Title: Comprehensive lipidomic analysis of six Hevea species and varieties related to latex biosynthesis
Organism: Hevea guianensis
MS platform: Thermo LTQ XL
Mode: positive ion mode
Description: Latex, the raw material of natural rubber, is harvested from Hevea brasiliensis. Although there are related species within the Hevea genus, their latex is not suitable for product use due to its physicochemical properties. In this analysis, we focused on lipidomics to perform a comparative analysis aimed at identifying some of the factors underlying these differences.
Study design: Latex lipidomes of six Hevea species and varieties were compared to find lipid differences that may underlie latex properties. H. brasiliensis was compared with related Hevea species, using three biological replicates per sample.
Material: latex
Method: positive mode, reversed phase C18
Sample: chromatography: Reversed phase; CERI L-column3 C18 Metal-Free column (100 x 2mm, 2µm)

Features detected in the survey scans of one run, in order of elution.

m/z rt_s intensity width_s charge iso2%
657.5 1241 1.0e4 16 - -
601.5 1241 9.9e3 19 1 -
866.7 1267 5.4e4 16 1 14
844.7 1267 4.0e4 20 1 -
682.6 1267 3.0e4 16 1 -
882.6 1267 8.7e3 16 - -
671.5 1275 7.7e3 17 - -
979.7 1279 1.7e4 17 1 -
784.7 1283 1.1e4 22 1 -
756.6 1283 8.7e3 26 1 -
1258.6 1283 7.8e3 201 - -
1086.8 1283 7.7e3 17 1 -
848.7 1289 1.5e4 17 1 -
808.7 1289 1.1e4 17 1 -
617.5 1289 9.0e3 13 - -
826.7 1289 7.3e3 17 - -
1011.5 1289 7.3e3 145 - -
769.6 1289 7.2e3 21 - -
993.7 1292 1.2e4 17 1 -
339.3 1292 1.0e4 17 - -
656.6 1292 1.0e4 17 - -
663.6 1297 1.9e4 17 1 -
419.4 1297 1.1e4 15 - -
475.4 1297 1.0e4 19 - -
880.7 1301 1.1e4 20 - -
858.7 1301 1.1e4 16 1 -
643.5 1305 6.0e4 21 1 -
341.3 1305 2.3e4 25 - -
638.6 1305 1.8e4 16 - -
603.5 1305 1.8e4 16 - -
961.7 1305 1.0e4 25 1 -
659.5 1309 1.7e4 21 1 -
666.6 1309 1.4e4 21 - -
604.5 1309 1.2e4 21 - -
1258.6 1309 8.1e3 25 - -
591.4 1321 9.1e3 19 - -
926.8 1324 1.5e4 15 1 -
673.6 1328 1.6e4 15 1 -
778.7 1328 1.6e4 15 1 -
750.6 1328 1.3e4 15 - -
883.3 1328 1.0e4 190 - -
808.2 1328 8.8e3 119 - -
682.6 1332 3.0e4 17 1 -
704.6 1332 1.6e4 17 - -
894.7 1332 1.5e4 16 1 -
872.7 1332 1.4e4 17 - -
859.6 1332 1.0e4 24 1 -
854.7 1332 8.7e3 16 1 -
975.7 1337 1.0e4 40 1 -
807.2 1341 1.3e4 207 - -
902.7 1341 1.3e4 21 1 -
881.7 1341 1.2e4 28 - -
1003.3 1341 7.6e3 58 - -
570.4 1349 1.9e4 12 - -
889.7 1349 1.6e4 16 1 -
812.7 1349 1.1e4 16 1 -
784.7 1349 9.2e3 25 1 -
867.7 1349 8.9e3 16 - -
789.6 1349 8.0e3 16 - -
989.7 1353 1.3e4 29 1 -
645.5 1357 2.0e4 16 - -
684.6 1361 6.0e4 16 1 11
706.6 1361 2.5e4 12 - -
605.5 1361 1.0e4 16 - -
666.6 1361 8.5e3 16 - -
835.6 1370 1.0e4 25 - -
1004.8 1370 7.8e3 33 - -
861.7 1378 6.3e4 16 1 15
856.7 1378 6.1e4 16 1 19
884.7 1378 3.7e4 16 - -
877.6 1378 2.3e4 16 1 -
397.4 1378 1.3e4 25 - -
791.2 1382 2.2e4 276 - -
727.5 1382 1.1e4 16 1 -
429.1 1382 8.6e3 41 - -
882.7 1386 1.8e4 21 1 -
904.7 1390 1.4e4 29 1 -
648.4 1403 6.0e4 6 1 -
648.4 1403 4.6e4 8 1 -
648.3 1403 2.9e4 12 1 -
647.5 1405 1.6e7 6 1 12
648.5 1405 7.0e6 6 1 5
591.4 1405 2.9e4 12 1 -
648.0 1405 2.7e4 12 1 -
647.9 1405 2.6e4 11 - -
501.3 1405 2.2e4 20 - -
1106.6 1405 1.7e4 20 - -
813.2 1405 1.1e4 18 - -
647.5 1406 1.8e7 5 1 11
648.5 1406 7.9e6 7 1 4
647.7 1406 4.5e4 12 1 -
403.2 1406 4.5e4 12 - -
647.7 1406 4.2e4 16 1 -
647.7 1406 3.8e4 12 1 -
647.7 1406 3.7e4 12 1 -
647.7 1406 3.6e4 12 1 -
663.5 1406 3.4e4 36 1 -
647.8 1406 3.2e4 12 1 -
647.8 1406 3.1e4 12 1 -
647.9 1406 3.1e4 12 1 -
647.8 1406 3.0e4 12 1 -
647.9 1406 2.9e4 9 1 -
648.1 1406 2.7e4 12 1 -
647.8 1406 2.6e4 12 - -
648.2 1406 2.5e4 12 - -
647.8 1406 2.4e4 16 - -
648.2 1406 2.3e4 12 - -
647.8 1406 2.3e4 12 - -
648.2 1406 2.3e4 12 - -
648.0 1406 2.1e4 12 - -
647.0 1406 1.6e4 16 - -
646.9 1406 1.6e4 16 - -
647.0 1406 1.5e4 16 - -
646.5 1406 1.4e4 8 - -
1146.5 1406 1.4e4 9 - -
646.9 1406 1.4e4 16 - -
646.8 1406 1.3e4 11 - -
646.8 1406 1.1e4 12 - -
646.7 1406 1.1e4 8 - -
646.7 1406 1.1e4 8 - -
646.7 1406 1.0e4 8 - -
708.5 1406 1.0e4 28 - -
646.6 1406 9.0e3 8 - -
646.6 1406 8.9e3 8 - -
647.5 1408 1.7e7 4 1 11
648.5 1408 7.5e6 13 1 4
347.2 1408 4.4e4 16 - -
647.8 1408 3.5e4 12 1 -
647.7 1408 3.2e4 16 1 -
647.2 1408 3.0e4 16 1 -
355.2 1408 2.9e4 20 - -
1129.9 1408 2.7e4 16 - -
647.9 1408 2.6e4 11 - -
647.2 1408 2.6e4 16 - -
647.1 1408 2.6e4 16 - -
647.9 1408 2.2e4 11 - -
648.2 1408 2.2e4 12 - -
647.1 1408 2.2e4 16 - -
647.9 1408 2.1e4 11 - -
647.2 1408 2.0e4 28 - -
647.0 1408 1.9e4 16 - -
647.0 1408 1.9e4 16 - -
647.1 1408 1.8e4 16 - -
647.0 1408 1.7e4 16 - -
239.1 1408 1.7e4 28 - -
646.9 1408 1.7e4 16 - -
646.9 1408 1.5e4 16 - -
1010.5 1408 1.3e4 253 - -
646.8 1408 1.3e4 7 - -
646.7 1408 1.2e4 12 - -
646.7 1408 1.1e4 8 - -
646.9 1408 1.0e4 16 - -
646.5 1408 8.3e3 8 - -
628.3 1408 8.3e3 22 - -
647.2 1408 4.5e4 16 1 -
647.2 1408 4.4e4 16 1 -
647.7 1408 3.6e4 16 - -
647.2 1408 3.4e4 16 1 -
647.8 1408 2.8e4 12 - -
647.1 1408 2.6e4 16 - -
648.1 1408 2.1e4 16 - -
745.3 1408 8.4e3 44 - -
299.2 1408 7.8e3 28 - -
647.5 1410 1.3e7 12 1 -
647.5 1414 6.7e6 13 - -
837.7 1414 5.6e4 18 1 -
940.7 1414 4.2e4 14 1 -
968.8 1414 3.9e4 14 1 -
832.7 1414 3.2e4 13 - -
860.7 1414 2.7e4 16 - -
853.6 1414 2.2e4 12 - -
994.8 1414 1.5e4 14 - -
647.5 1418 3.1e6 20 - -
397.4 1418 2.1e4 20 - -
863.7 1422 7.3e4 20 1 -
858.7 1422 5.8e4 20 1 -
886.7 1422 4.0e4 28 1 23
879.6 1422 2.8e4 20 - -
818.7 1422 2.6e4 16 - -
712.7 1422 1.5e4 12 - -
847.7 1422 1.2e4 12 - -
982.3 1422 7.8e3 16 - -
1259.6 1422 7.6e3 93 - -
1074.8 1426 8.8e3 12 - -
647.5 1430 1.2e6 20 - -
664.5 1430 1.0e4 78 - -
397.4 1434 1.1e4 16 - -
884.7 1438 5.9e4 16 1 -
906.7 1438 4.4e4 16 1 -
929.8 1438 1.6e4 16 - -
470.3 1438 1.4e4 16 - -
488.4 1438 1.4e4 12 - -
922.7 1438 1.0e4 16 - -
782.7 1438 8.0e3 21 1 -
699.6 1442 5.9e4 21 1 12
790.4 1450 7.5e3 33 - -
879.6 1454 1.1e4 21 - -
1055.3 1463 1.3e4 25 1 -
371.1 1467 9.0e3 97 - -
865.7 1471 2.1e5 16 1 15
860.7 1471 1.5e5 20 1 18
888.8 1471 1.4e5 16 1 16
881.7 1471 6.6e4 16 1 15
397.4 1471 4.1e4 16 - -
840.7 1471 3.3e4 12 - -
795.6 1471 2.3e4 20 1 -
715.2 1471 1.6e4 108 - -
429.3 1471 9.5e3 20 - -
817.6 1471 9.1e3 29 - -
935.7 1475 2.5e5 16 1 22
980.8 1475 1.7e5 16 1 22
952.7 1475 6.0e4 29 1 27
957.7 1475 5.1e4 16 1 -
973.7 1475 4.2e4 16 1 -
751.6 1475 3.0e4 16 1 -
768.7 1475 1.9e4 16 - -
789.6 1475 1.2e4 16 - -
413.3 1475 8.6e3 12 - -
750.6 1479 3.2e4 16 - -
695.5 1479 1.6e4 20 - -
711.5 1479 1.5e4 16 - -
961.7 1479 8.5e3 57 1 -
718.6 1483 1.1e5 16 1 11
690.6 1483 7.7e4 16 1 14
673.6 1483 3.7e4 16 1 -
695.5 1483 2.0e4 12 - -
453.3 1483 1.1e4 12 - -
414.3 1483 8.7e3 16 - -
497.2 1483 8.3e3 93 - -
613.6 1483 8.2e3 16 - -
949.7 1487 5.4e5 16 1 22
994.8 1487 1.9e5 20 1 27
971.7 1487 7.5e4 16 1 24
1062.9 1487 1.4e4 16 1 -
987.7 1491 6.0e4 16 1 23
975.7 1491 1.7e4 29 1 -
792.2 1491 1.4e4 307 - -
884.3 1491 9.0e3 89 - -
595.2 1495 8.0e3 93 - -
1129.3 1499 2.1e4 16 1 -
807.2 1499 1.5e4 101 - -
716.2 1499 9.9e3 86 - -
963.7 1503 4.5e5 16 1 23
886.8 1503 2.2e4 16 1 -
907.7 1503 2.1e4 20 1 -
989.7 1503 1.8e4 35 1 -
914.8 1503 1.7e4 16 1 -
704.6 1503 7.7e3 29 - -
1226.9 1503 7.2e3 16 - -
1008.8 1507 1.8e5 20 1 -
933.7 1512 1.3e5 16 1 20
981.8 1516 1.0e6 15 1 22
963.7 1520 1.3e7 11 1 23
1070.7 1520 6.5e4 19 - -
1043.7 1520 5.7e4 14 1 -
964.0 1520 5.2e4 14 - -
1129.9 1520 4.2e4 47 - -
1008.8 1523 4.5e6 14 1 23
985.7 1523 1.6e6 18 1 22
1001.7 1523 1.0e6 18 1 23
655.5 1523 3.9e5 14 1 7
291.2 1523 3.9e5 21 1 -
963.8 1523 7.0e4 14 1 -
963.6 1523 6.9e4 14 1 -
963.6 1523 6.9e4 14 1 -
963.6 1523 5.7e4 14 1 -
1036.8 1523 5.7e4 19 - -
963.5 1523 5.2e4 14 1 -
1007.8 1523 4.6e4 18 1 -
963.5 1523 4.6e4 14 1 -
240.9 1523 4.3e4 14 - -
963.5 1523 4.1e4 14 - -
241.1 1523 3.1e4 14 - -
1146.6 1523 1.8e4 52 - -
963.7 1527 7.7e6 10 1 -
977.7 1527 1.4e6 14 1 -
978.7 1527 9.0e5 14 - -
1023.8 1527 2.5e5 14 1 -
692.6 1527 9.7e4 21 - -
947.7 1527 9.7e4 14 1 -
1066.8 1527 6.6e4 21 - -
1106.7 1527 2.1e4 51 - -
980.8 1530 2.2e6 21 - -
720.6 1530 8.4e4 14 - -
921.7 1530 4.3e4 21 - -
1022.8 1533 2.9e6 18 1 24
999.7 1533 1.3e6 18 1 -
994.8 1533 9.8e5 29 1 23
1015.7 1533 8.3e5 18 1 26
669.5 1533 1.4e5 18 1 -
977.8 1533 8.7e4 11 1 -
977.9 1533 8.0e4 15 1 -
977.9 1533 7.6e4 15 1 -
1084.7 1533 5.9e4 15 - -
1021.8 1533 5.2e4 18 - -
244.4 1533 4.8e4 15 - -
1080.8 1533 4.3e4 18 - -
306.2 1533 2.2e4 21 - -
977.7 1537 1.1e7 11 1 17
909.7 1537 8.0e4 11 - -
905.7 1537 4.9e4 18 - -
1057.7 1537 3.9e4 15 - -
355.1 1537 1.2e4 92 - -
978.7 1541 4.0e6 11 - -
935.7 1544 7.4e5 19 1 23
957.7 1544 1.1e5 15 1 -
973.7 1544 5.8e4 15 1 -
1036.8 1548 2.0e6 15 1 28
1013.7 1548 8.5e5 15 1 -
1029.7 1548 5.7e5 15 1 -
952.8 1548 2.0e5 15 1 -
305.2 1548 1.1e5 29 - -
991.8 1548 8.9e4 11 1 -
991.9 1548 7.4e4 11 1 -
991.9 1548 5.4e4 11 1 -
991.6 1548 5.0e4 15 1 -
991.6 1548 4.7e4 26 1 -
1035.8 1548 4.6e4 19 - -
1071.7 1548 3.9e4 18 - -
991.8 1551 6.1e6 15 1 -
923.7 1551 7.1e4 15 1 -
1050.8 1559 8.2e5 19 1 29
949.7 1559 5.3e5 23 1 -
1027.8 1559 4.0e5 19 1 -
1043.7 1559 3.2e5 15 1 27
894.7 1559 8.0e4 22 1 -
305.2 1559 6.9e4 26 - -
1049.8 1559 3.0e4 23 - -
683.5 1559 2.5e4 33 1 -
1112.7 1559 2.0e4 15 - -
1005.8 1563 4.2e6 15 1 26
881.7 1563 3.9e4 19 1 -
1277.4 1563 3.5e4 11 1 -
907.7 1570 3.3e5 16 1 19
952.8 1570 2.1e5 16 1 -
683.6 1570 1.9e5 16 - -
924.8 1570 1.2e5 16 - -
700.6 1570 7.7e4 23 - -
929.7 1570 4.8e4 16 1 -
966.8 1574 2.0e5 12 1 -
971.7 1574 7.6e4 27 1 -
987.7 1574 5.9e4 31 1 -
756.7 1574 1.3e4 24 - -
683.6 1578 1.4e6 16 1 10
700.6 1578 6.0e5 16 1 10
694.6 1578 5.5e5 16 1 13
413.3 1578 5.4e5 20 1 5
728.7 1578 5.2e5 20 1 12
722.6 1578 3.6e5 12 1 15
705.6 1578 2.3e5 20 1 7
677.6 1578 2.1e5 20 1 11
911.7 1578 2.0e5 16 1 19
417.3 1578 1.2e5 20 1 -
203.1 1578 7.7e4 20 - -
457.4 1578 7.0e4 24 1 -
721.6 1578 6.7e4 20 1 -
291.2 1578 6.3e4 20 1 -
431.3 1578 6.3e4 20 1 -
699.6 1578 6.0e4 20 - -
485.4 1578 4.8e4 16 - -
471.4 1578 4.8e4 16 1 -
714.6 1578 4.3e4 16 1 -
715.5 1578 4.0e4 20 - -
265.3 1578 3.3e4 16 - -
595.5 1578 3.0e4 12 - -
720.6 1578 2.5e4 12 - -
655.5 1578 2.3e4 20 - -
686.6 1578 2.1e4 16 - -
750.6 1578 1.5e4 23 - -
934.7 1578 1.4e4 16 - -
697.2 1578 1.3e4 59 - -
221.1 1578 1.0e4 27 - -
937.7 1582 1.5e6 16 - -
954.8 1582 5.1e5 16 1 -
983.8 1582 4.6e5 16 1 9
939.8 1582 3.4e5 16 1 -
959.7 1582 2.0e5 16 1 28
975.7 1582 1.8e5 16 1 -
921.8 1582 1.4e5 20 1 26
629.5 1582 4.2e4 16 1 -
951.8 1586 3.3e5 12 - -
1019.8 1586 6.7e4 16 1 -
870.8 1586 3.4e4 20 1 22
1001.7 1586 3.3e4 16 1 -
925.7 1590 1.5e5 20 1 -
970.8 1590 4.7e4 20 1 -
969.8 1590 3.3e4 31 - -
952.8 1594 6.9e5 20 1 -
996.8 1594 3.3e5 16 1 25
896.8 1594 2.9e5 16 1 24
925.8 1594 1.1e5 16 - -
973.7 1594 1.1e5 16 1 -
989.7 1594 9.1e4 16 1 -
901.7 1594 4.3e4 16 1 -
599.5 1594 4.1e4 16 1 -
917.7 1594 2.5e4 12 - -
1342.4 1594 1.4e4 20 - -
857.7 1594 9.3e3 20 - -
736.7 1598 2.4e5 16 1 19
708.6 1598 2.2e5 16 1 13
